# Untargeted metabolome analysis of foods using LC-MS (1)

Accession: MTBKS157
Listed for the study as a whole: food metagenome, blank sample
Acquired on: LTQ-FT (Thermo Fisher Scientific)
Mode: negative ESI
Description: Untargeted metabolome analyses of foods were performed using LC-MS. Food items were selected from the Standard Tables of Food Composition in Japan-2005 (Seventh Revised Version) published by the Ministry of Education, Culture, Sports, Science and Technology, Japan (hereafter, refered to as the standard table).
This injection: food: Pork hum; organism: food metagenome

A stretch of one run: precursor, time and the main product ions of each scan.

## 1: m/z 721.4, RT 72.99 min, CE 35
{"msms": [[397.4, 12], [469.3, 8], [675.3, 100]]}

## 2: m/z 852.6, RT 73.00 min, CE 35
{"msms": [[721.5, 4], [792.6, 100]]}

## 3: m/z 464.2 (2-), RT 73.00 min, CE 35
{"msms": [[241.0, 53], [255.3, 72], [375.2, 100], [391.3, 52], [553.3, 43], [673.4, 36], [687.6, 46], [736.5, 64], [737.3, 28], [753.5, 84]]}

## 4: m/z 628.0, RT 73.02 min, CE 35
{"msms": [[377.0, 100]]}

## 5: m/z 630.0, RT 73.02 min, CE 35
{"msms": [[377.1, 29], [378.1, 39], [379.0, 100]]}

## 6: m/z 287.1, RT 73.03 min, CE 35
{"msms": [[251.1, 100], [267.2, 5], [269.2, 40]]}

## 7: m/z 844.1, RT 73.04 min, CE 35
{"msms": [[593.1, 100]]}

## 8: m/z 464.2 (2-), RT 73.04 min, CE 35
{"msms": [[241.1, 43], [255.2, 69], [375.2, 100], [391.3, 55], [553.4, 52], [575.3, 30], [673.3, 31], [687.5, 29], [736.3, 81], [753.4, 81]]}

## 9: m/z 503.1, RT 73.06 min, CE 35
{"msms": [[251.1, 100], [442.4, 7], [459.3, 4], [460.5, 5], [468.2, 7], [473.3, 5], [484.3, 3]]}

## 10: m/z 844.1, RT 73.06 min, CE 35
{"msms": [[593.1, 100]]}

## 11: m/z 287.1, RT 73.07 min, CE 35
{"msms": [[251.1, 100], [267.2, 5], [269.2, 27]]}

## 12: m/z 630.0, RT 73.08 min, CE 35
{"msms": [[377.0, 30], [378.0, 33], [379.1, 100]]}

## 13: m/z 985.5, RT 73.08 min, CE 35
{"msms": [[465.5, 19], [553.5, 100], [625.4, 71], [643.5, 55], [661.6, 22], [761.4, 45], [823.6, 57], [923.5, 47], [939.1, 30], [967.4, 55]]}

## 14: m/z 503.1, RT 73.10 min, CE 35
{"msms": [[251.1, 100], [456.7, 4], [460.2, 3], [468.4, 3], [473.3, 7], [485.4, 4]]}

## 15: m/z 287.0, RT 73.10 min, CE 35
{"msms": [[251.1, 100], [269.3, 20]]}

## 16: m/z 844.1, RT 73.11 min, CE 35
{"msms": [[593.1, 100]]}

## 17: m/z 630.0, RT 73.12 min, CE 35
{"msms": [[377.0, 30], [378.1, 32], [379.0, 100]]}

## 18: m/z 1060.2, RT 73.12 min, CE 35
{"msms": [[809.2, 100]]}

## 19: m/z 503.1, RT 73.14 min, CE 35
{"msms": [[251.2, 100], [460.3, 3], [465.8, 3], [467.1, 3]]}

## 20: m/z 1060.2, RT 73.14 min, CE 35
{"msms": [[809.2, 100]]}

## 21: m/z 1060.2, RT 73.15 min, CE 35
{"msms": [[809.2, 100], [810.2, 87]]}

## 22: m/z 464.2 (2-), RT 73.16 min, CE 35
{"msms": [[241.0, 64], [255.3, 89], [375.4, 94], [391.3, 58], [553.4, 59], [673.3, 42], [687.5, 48], [736.6, 79], [753.5, 100], [754.5, 34]]}

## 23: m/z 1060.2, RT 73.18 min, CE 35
{"msms": [[808.6, 10], [809.2, 100]]}

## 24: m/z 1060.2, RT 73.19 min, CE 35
{"msms": [[809.3, 100], [810.2, 83]]}

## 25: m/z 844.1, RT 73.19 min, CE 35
{"msms": [[593.2, 100], [594.2, 34]]}

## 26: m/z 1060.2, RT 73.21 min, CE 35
{"msms": [[809.2, 100], [810.2, 54]]}

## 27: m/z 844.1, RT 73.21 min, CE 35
{"msms": [[593.1, 100], [594.1, 32]]}

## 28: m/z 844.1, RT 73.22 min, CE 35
{"msms": [[593.2, 45], [594.2, 100], [595.2, 77]]}

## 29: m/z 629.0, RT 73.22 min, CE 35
{"msms": [[377.0, 100], [378.0, 17]]}

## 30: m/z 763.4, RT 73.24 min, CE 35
{"msms": [[407.4, 24], [435.6, 27], [455.4, 69], [465.5, 8], [495.4, 7], [523.2, 6], [551.5, 11], [613.4, 100], [631.6, 16], [745.2, 6]]}

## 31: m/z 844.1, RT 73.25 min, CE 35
{"msms": [[593.1, 100], [594.2, 32]]}

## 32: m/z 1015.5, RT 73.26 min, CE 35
{"msms": [[597.2, 24], [727.4, 40], [743.4, 24], [805.2, 22], [927.2, 100], [930.2, 23], [940.5, 60], [941.3, 57], [979.8, 55], [996.9, 86]]}

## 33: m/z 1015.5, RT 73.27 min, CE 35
{"msms": [[584.0, 27], [763.5, 23], [851.4, 67], [868.6, 58], [934.8, 23], [955.5, 77], [971.7, 20], [975.2, 51], [979.9, 100], [985.6, 58]]}

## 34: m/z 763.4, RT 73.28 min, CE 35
{"msms": [[391.4, 4], [407.5, 10], [423.4, 6], [435.4, 14], [453.4, 4], [455.5, 51], [523.7, 5], [551.3, 12], [613.5, 100], [631.5, 12]]}

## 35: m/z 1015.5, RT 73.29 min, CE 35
{"msms": [[311.5, 20], [762.0, 24], [764.6, 13], [766.0, 29], [911.9, 100], [956.5, 23], [972.6, 6], [998.9, 15]]}

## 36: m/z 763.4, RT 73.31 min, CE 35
{"msms": [[391.3, 8], [407.4, 13], [435.6, 20], [455.5, 64], [495.6, 4], [523.5, 6], [525.8, 3], [551.5, 15], [613.4, 100], [631.6, 4]]}

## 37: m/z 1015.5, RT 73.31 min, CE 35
{"msms": [[441.3, 16], [501.4, 16], [739.4, 63], [761.6, 34], [763.9, 100], [788.5, 66], [911.5, 36], [952.1, 87], [960.1, 99], [969.2, 73]]}

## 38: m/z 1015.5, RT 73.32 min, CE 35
{"msms": [[661.5, 24], [672.8, 100], [722.8, 16], [763.8, 67], [765.8, 29], [773.5, 31], [816.6, 24], [835.6, 18], [941.5, 31], [1001.5, 16]]}

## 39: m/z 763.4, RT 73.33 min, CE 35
{"msms": [[391.5, 9], [407.5, 22], [408.5, 9], [435.4, 14], [436.6, 18], [455.3, 75], [456.5, 53], [569.4, 9], [613.4, 100], [614.5, 71]]}

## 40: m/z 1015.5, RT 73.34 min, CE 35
{"msms": [[763.4, 20], [765.5, 95], [846.0, 100], [970.1, 81], [980.1, 13], [981.0, 32], [998.8, 30]]}

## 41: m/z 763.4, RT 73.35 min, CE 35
{"msms": [[407.4, 26], [408.6, 18], [435.5, 30], [436.6, 15], [455.6, 77], [456.5, 38], [523.5, 10], [551.5, 16], [613.5, 100], [614.4, 84]]}

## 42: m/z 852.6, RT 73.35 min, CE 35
{"msms": [[721.6, 7], [792.6, 100]]}

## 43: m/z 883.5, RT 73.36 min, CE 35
{"msms": [[329.4, 100], [391.1, 10], [465.3, 41], [553.5, 19], [571.4, 10], [627.3, 34], [721.6, 12], [763.6, 19], [822.7, 9], [837.3, 22]]}

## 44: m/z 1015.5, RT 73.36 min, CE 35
{"msms": [[381.3, 29], [531.2, 24], [673.4, 26], [737.8, 100], [768.5, 33], [823.3, 36], [859.6, 22], [897.4, 76], [971.6, 85], [981.1, 30]]}

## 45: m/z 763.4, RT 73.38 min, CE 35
{"msms": [[407.5, 14], [408.6, 7], [435.5, 16], [436.4, 10], [455.4, 62], [456.5, 22], [551.4, 9], [613.4, 100], [614.5, 44], [631.3, 6]]}

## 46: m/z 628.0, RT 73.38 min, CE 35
{"msms": [[377.0, 100]]}

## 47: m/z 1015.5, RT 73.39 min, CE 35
{"msms": [[476.9, 80], [611.6, 44], [727.6, 56], [737.3, 70], [765.4, 40], [796.6, 92], [967.4, 41], [981.3, 60], [998.9, 100]]}

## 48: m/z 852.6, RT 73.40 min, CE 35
{"msms": [[721.4, 4], [792.6, 100]]}

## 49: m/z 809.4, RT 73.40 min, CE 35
{"msms": [[250.9, 47], [407.2, 41], [551.3, 42], [557.2, 46], [558.3, 60], [705.7, 70], [711.4, 39], [741.2, 47], [749.8, 39], [791.5, 100]]}

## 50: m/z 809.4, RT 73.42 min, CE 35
{"msms": [[251.1, 12], [466.5, 22], [479.3, 14], [557.2, 100], [558.4, 20], [723.6, 14], [729.6, 11], [757.8, 15], [768.0, 32], [791.8, 16]]}

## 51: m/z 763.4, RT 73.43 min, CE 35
{"msms": [[408.5, 21], [435.7, 8], [436.6, 13], [455.3, 12], [456.4, 49], [457.3, 16], [552.4, 11], [613.4, 12], [614.5, 100], [615.5, 46]]}

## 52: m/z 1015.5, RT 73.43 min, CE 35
{"msms": [[679.5, 87], [723.6, 100], [747.6, 50], [801.1, 31], [881.6, 39], [937.4, 93], [957.4, 55], [971.3, 36], [986.3, 25], [998.5, 50]]}

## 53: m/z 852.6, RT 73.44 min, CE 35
{"msms": [[721.5, 6], [792.1, 9], [792.7, 100]]}

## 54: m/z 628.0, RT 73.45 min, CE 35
{"msms": [[377.0, 100]]}

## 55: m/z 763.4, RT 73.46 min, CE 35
{"msms": [[407.5, 10], [408.5, 10], [436.5, 12], [455.2, 22], [456.4, 41], [524.6, 9], [552.6, 12], [613.5, 15], [614.5, 100], [615.5, 43]]}

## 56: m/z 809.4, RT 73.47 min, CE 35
{"msms": [[542.4, 19], [557.1, 100], [652.2, 19], [667.5, 22], [729.4, 53], [730.5, 23], [749.4, 21], [762.9, 27], [790.6, 44], [791.7, 43]]}

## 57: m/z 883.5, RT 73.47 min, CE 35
{"msms": [[329.4, 100], [391.6, 5], [465.3, 34], [553.5, 16], [571.4, 17], [627.4, 32], [721.6, 8], [763.5, 12], [837.5, 5], [865.3, 5]]}

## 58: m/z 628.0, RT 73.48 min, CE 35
{"msms": [[377.0, 100]]}

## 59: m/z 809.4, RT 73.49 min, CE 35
{"msms": [[308.6, 60], [343.4, 100], [557.2, 31], [629.4, 72], [687.6, 75], [730.7, 68], [760.2, 47], [766.2, 33], [767.5, 37], [773.6, 66]]}

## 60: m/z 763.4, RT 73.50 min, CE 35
{"msms": [[407.2, 10], [408.5, 16], [436.6, 10], [455.3, 17], [456.4, 38], [457.3, 11], [552.4, 10], [613.6, 27], [614.5, 100], [615.5, 41]]}

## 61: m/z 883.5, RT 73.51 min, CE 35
{"msms": [[328.7, 6], [329.4, 100], [391.2, 11], [465.4, 38], [553.4, 9], [571.4, 21], [627.4, 36], [721.6, 11], [763.6, 15], [837.4, 20]]}

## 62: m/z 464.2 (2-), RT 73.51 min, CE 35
{"msms": [[241.0, 66], [255.2, 79], [375.2, 100], [391.3, 43], [553.3, 63], [673.3, 43], [687.5, 55], [736.4, 96], [737.4, 34], [753.5, 88]]}

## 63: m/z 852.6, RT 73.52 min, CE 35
{"msms": [[721.6, 8], [722.6, 5], [792.6, 100], [793.6, 94], [809.4, 3]]}

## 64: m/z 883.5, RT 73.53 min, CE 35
{"msms": [[329.4, 100], [330.3, 21], [391.4, 8], [465.3, 34], [466.2, 11], [553.3, 17], [571.4, 12], [627.4, 23], [721.4, 12], [825.7, 7]]}

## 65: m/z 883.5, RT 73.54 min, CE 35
{"msms": [[329.3, 100], [391.3, 9], [465.3, 46], [553.3, 25], [571.5, 7], [627.4, 37], [713.3, 7], [721.4, 14], [763.6, 9], [837.5, 19]]}

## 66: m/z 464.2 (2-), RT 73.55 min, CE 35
{"msms": [[241.1, 57], [255.3, 90], [375.2, 100], [391.2, 36], [553.4, 38], [673.4, 56], [687.4, 38], [736.4, 50], [753.5, 67], [754.5, 35]]}

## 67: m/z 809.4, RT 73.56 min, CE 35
{"msms": [[293.4, 48], [352.2, 36], [495.6, 32], [619.4, 50], [730.6, 86], [736.7, 40], [747.6, 100], [748.5, 75], [751.7, 61], [767.8, 96]]}

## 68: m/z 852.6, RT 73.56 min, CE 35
{"msms": [[721.5, 4], [722.4, 6], [792.6, 100], [793.6, 96]]}

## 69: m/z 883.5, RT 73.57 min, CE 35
{"msms": [[329.3, 100], [330.3, 23], [391.3, 9], [465.3, 35], [553.4, 8], [571.3, 23], [627.5, 25], [628.5, 8], [721.6, 9], [722.5, 8]]}

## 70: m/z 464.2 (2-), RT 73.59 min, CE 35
{"msms": [[241.0, 47], [255.4, 82], [375.3, 89], [391.3, 49], [553.3, 44], [673.4, 52], [687.6, 37], [736.4, 79], [737.5, 28], [753.4, 100]]}

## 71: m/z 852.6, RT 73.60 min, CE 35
{"msms": [[721.5, 6], [722.5, 3], [792.6, 100], [793.6, 71]]}

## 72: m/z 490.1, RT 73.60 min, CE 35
{"msms": [[153.9, 6], [352.4, 4], [452.2, 4], [454.2, 100]]}

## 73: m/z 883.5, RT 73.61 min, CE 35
{"msms": [[255.3, 9], [329.4, 100], [330.3, 25], [465.4, 46], [553.4, 9], [571.5, 15], [627.4, 27], [721.6, 16], [722.5, 8], [838.4, 11]]}

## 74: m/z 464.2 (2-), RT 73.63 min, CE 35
{"msms": [[241.0, 70], [255.2, 81], [375.2, 92], [391.3, 44], [425.0, 28], [553.5, 41], [673.2, 50], [687.7, 34], [736.3, 78], [753.4, 100]]}

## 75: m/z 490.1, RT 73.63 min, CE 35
{"msms": [[154.0, 6], [352.4, 5], [454.2, 100]]}

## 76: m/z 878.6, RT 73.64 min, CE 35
{"msms": [[747.5, 6], [818.0, 9], [818.6, 100]]}

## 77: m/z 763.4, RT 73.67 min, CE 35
{"msms": [[391.4, 3], [407.5, 25], [435.5, 14], [453.2, 3], [455.4, 77], [495.3, 5], [551.4, 8], [569.6, 5], [613.5, 100], [631.5, 5]]}

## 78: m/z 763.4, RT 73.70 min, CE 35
{"msms": [[391.4, 5], [407.5, 17], [435.5, 19], [455.3, 48], [477.5, 6], [569.5, 5], [613.5, 100], [631.5, 8], [717.3, 6], [745.3, 7]]}

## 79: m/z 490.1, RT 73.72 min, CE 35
{"msms": [[154.0, 5], [352.4, 4], [452.3, 4], [454.2, 100]]}

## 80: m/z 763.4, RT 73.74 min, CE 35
{"msms": [[407.4, 8], [423.4, 7], [435.6, 19], [455.4, 43], [465.5, 4], [497.6, 4], [523.6, 16], [551.5, 10], [613.5, 100], [631.6, 4]]}

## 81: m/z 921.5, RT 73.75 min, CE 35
{"msms": [[457.4, 11], [563.5, 7], [583.5, 26], [651.5, 17], [741.5, 77], [759.4, 9], [795.4, 6], [821.5, 100], [861.4, 5], [879.5, 8]]}

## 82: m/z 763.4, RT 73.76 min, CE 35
{"msms": [[391.4, 19], [455.5, 69], [456.6, 34], [497.4, 16], [523.6, 13], [613.4, 100], [614.6, 65], [631.5, 19], [704.3, 15], [706.7, 13]]}

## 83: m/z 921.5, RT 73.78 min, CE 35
{"msms": [[563.5, 17], [583.5, 16], [651.6, 7], [741.5, 58], [759.4, 15], [795.4, 7], [821.5, 100], [842.4, 3], [879.6, 10]]}

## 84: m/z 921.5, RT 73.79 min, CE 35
{"msms": [[457.5, 10], [583.5, 30], [584.5, 13], [651.4, 20], [652.6, 13], [741.5, 88], [742.6, 51], [795.6, 13], [821.5, 100], [822.5, 66]]}

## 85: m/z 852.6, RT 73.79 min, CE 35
{"msms": [[721.6, 6], [792.6, 100]]}

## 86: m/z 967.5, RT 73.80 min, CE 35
{"msms": [[673.4, 57], [772.8, 100], [820.9, 26], [841.3, 45], [852.6, 43], [885.0, 21], [904.3, 21], [908.4, 23], [929.4, 89], [947.1, 26]]}

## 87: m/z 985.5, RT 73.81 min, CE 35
{"msms": [[498.4, 26], [512.5, 37], [742.9, 52], [743.6, 30], [802.7, 47], [894.6, 36], [905.4, 28], [922.7, 44], [926.4, 79], [941.1, 100]]}

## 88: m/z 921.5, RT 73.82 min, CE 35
{"msms": [[563.4, 6], [583.5, 15], [651.5, 29], [653.4, 6], [741.5, 61], [751.6, 5], [759.5, 12], [795.6, 7], [821.6, 100], [879.4, 13]]}

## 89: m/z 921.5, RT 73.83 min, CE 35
{"msms": [[583.4, 26], [584.4, 5], [651.7, 13], [652.7, 7], [741.5, 81], [742.5, 24], [759.5, 7], [821.5, 100], [822.6, 55], [879.6, 11]]}

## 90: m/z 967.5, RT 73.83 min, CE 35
{"msms": [[425.0, 44], [647.2, 42], [687.6, 30], [777.7, 32], [845.2, 35], [899.7, 33], [909.5, 77], [924.1, 36], [926.1, 100], [949.5, 31]]}

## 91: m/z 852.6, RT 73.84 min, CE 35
{"msms": [[721.5, 6], [792.6, 100]]}

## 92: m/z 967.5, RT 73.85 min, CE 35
{"msms": [[358.4, 47], [494.2, 41], [648.3, 63], [876.3, 100], [878.2, 37], [900.6, 59], [908.6, 50], [909.3, 59], [910.4, 49], [926.6, 49]]}

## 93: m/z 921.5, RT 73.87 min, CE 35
{"msms": [[583.7, 22], [652.5, 14], [680.0, 15], [741.5, 83], [742.6, 51], [796.6, 12], [821.5, 100], [822.6, 92], [879.7, 15], [880.6, 13]]}

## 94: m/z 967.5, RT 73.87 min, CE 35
{"msms": [[479.2, 49], [649.2, 41], [687.7, 100], [703.7, 72], [806.7, 42], [879.6, 52], [921.2, 80], [930.8, 43], [941.8, 47], [949.6, 40]]}

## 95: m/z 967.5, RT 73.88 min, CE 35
{"msms": [[569.5, 21], [647.8, 23], [828.2, 50], [870.3, 21], [881.5, 24], [883.7, 27], [909.7, 85], [924.0, 32], [930.7, 23], [950.0, 100]]}

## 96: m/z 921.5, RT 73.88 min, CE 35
{"msms": [[564.5, 7], [584.4, 17], [652.4, 10], [741.6, 7], [742.5, 53], [743.6, 15], [796.6, 7], [822.4, 100], [823.6, 28], [880.1, 7]]}

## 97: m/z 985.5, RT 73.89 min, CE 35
{"msms": [[603.0, 23], [701.1, 25], [887.7, 29], [905.8, 55], [911.6, 100], [912.8, 21], [922.5, 34], [941.6, 30], [949.8, 30], [962.7, 31]]}

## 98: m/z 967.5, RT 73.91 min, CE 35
{"msms": [[464.9, 29], [747.6, 44], [805.7, 22], [883.9, 47], [896.8, 26], [910.3, 24], [934.8, 63], [939.3, 24], [950.2, 75], [951.8, 100]]}

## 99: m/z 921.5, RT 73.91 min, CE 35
{"msms": [[584.5, 18], [652.5, 15], [741.6, 20], [742.5, 78], [743.5, 19], [760.6, 10], [821.7, 15], [822.5, 100], [823.6, 29], [880.5, 11]]}

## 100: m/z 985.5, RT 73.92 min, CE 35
{"msms": [[603.4, 38], [903.2, 66], [905.6, 100], [909.3, 47], [922.6, 60], [925.6, 52], [939.6, 33], [942.9, 34], [945.6, 38], [968.0, 66]]}

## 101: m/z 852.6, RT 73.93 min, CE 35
{"msms": [[721.5, 4], [792.0, 8], [792.7, 100]]}

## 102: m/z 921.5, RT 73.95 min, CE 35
{"msms": [[583.6, 14], [584.4, 14], [652.5, 15], [741.6, 20], [742.5, 78], [743.6, 33], [821.8, 20], [822.5, 100], [823.5, 53], [880.5, 18]]}

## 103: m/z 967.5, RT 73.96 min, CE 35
{"msms": [[553.7, 40], [643.5, 42], [705.7, 31], [805.7, 21], [823.2, 30], [909.6, 27], [911.7, 43], [925.3, 31], [931.7, 24], [951.6, 100]]}

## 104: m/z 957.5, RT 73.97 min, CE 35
{"msms": [[328.0, 26], [745.5, 37], [758.8, 24], [796.4, 32], [875.3, 34], [876.4, 29], [896.0, 32], [898.0, 43], [919.2, 30], [939.3, 100]]}

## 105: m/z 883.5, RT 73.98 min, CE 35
{"msms": [[255.3, 8], [329.3, 100], [391.4, 8], [465.4, 33], [553.4, 11], [571.5, 15], [627.4, 42], [703.6, 3], [721.6, 20], [783.6, 3]]}

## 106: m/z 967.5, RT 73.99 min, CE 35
{"msms": [[425.3, 44], [465.3, 35], [485.5, 84], [617.6, 24], [625.5, 24], [761.5, 52], [823.5, 94], [907.5, 61], [925.3, 26], [951.6, 100]]}

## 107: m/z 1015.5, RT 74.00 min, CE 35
{"msms": [[657.7, 42], [863.3, 21], [883.3, 16], [935.6, 23], [942.6, 26], [955.7, 26], [971.8, 40], [977.5, 15], [998.1, 18], [1000.4, 100]]}

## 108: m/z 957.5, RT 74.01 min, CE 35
{"msms": [[577.4, 17], [600.7, 32], [615.5, 24], [643.5, 19], [662.5, 50], [777.6, 53], [877.4, 100], [897.7, 55], [898.6, 43], [911.4, 24]]}

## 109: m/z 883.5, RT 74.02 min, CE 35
{"msms": [[255.3, 5], [329.3, 100], [391.4, 9], [465.3, 29], [553.4, 16], [571.4, 16], [585.3, 3], [627.4, 31], [645.4, 5], [721.6, 13]]}

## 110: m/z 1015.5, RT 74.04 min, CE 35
{"msms": [[503.1, 16], [642.2, 11], [796.6, 30], [799.2, 35], [801.0, 22], [839.1, 65], [939.7, 100], [977.3, 60], [994.2, 13], [999.2, 41]]}

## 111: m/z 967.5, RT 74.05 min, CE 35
{"msms": [[464.3, 11], [485.6, 33], [553.6, 61], [625.6, 23], [643.5, 91], [761.1, 20], [823.5, 81], [907.6, 30], [923.5, 16], [951.5, 100]]}

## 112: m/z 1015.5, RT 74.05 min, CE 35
{"msms": [[899.1, 11], [914.4, 3], [941.4, 6], [942.4, 4], [945.0, 16], [957.4, 8], [970.5, 100], [978.5, 14]]}

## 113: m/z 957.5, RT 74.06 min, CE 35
{"msms": [[413.2, 30], [467.1, 69], [615.6, 86], [876.7, 49], [883.7, 46], [884.6, 94], [898.6, 100], [917.0, 28], [921.4, 47], [939.0, 69]]}

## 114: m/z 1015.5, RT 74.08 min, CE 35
{"msms": [[747.7, 79], [797.6, 26], [798.8, 91], [811.5, 12], [886.4, 24], [937.1, 23], [939.9, 71], [941.3, 45], [945.5, 100], [977.5, 21]]}

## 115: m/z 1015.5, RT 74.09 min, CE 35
{"msms": [[386.3, 29], [789.3, 13], [887.7, 8], [904.4, 23], [942.7, 18], [956.1, 31], [970.3, 100], [980.8, 24], [997.3, 12], [1001.0, 21]]}

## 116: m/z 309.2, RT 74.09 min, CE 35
{"msms": [[195.2, 7], [221.1, 18], [239.3, 5], [251.2, 4], [273.3, 5], [281.3, 4], [291.2, 100]]}

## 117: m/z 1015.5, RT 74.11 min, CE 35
{"msms": [[672.6, 17], [736.7, 15], [772.3, 17], [810.5, 20], [900.7, 13], [913.5, 20], [920.5, 17], [957.3, 18], [970.6, 100], [998.6, 19]]}

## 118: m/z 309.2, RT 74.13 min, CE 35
{"msms": [[195.1, 8], [221.2, 19], [223.2, 3], [239.2, 5], [251.3, 5], [273.3, 4], [281.3, 5], [291.2, 100]]}
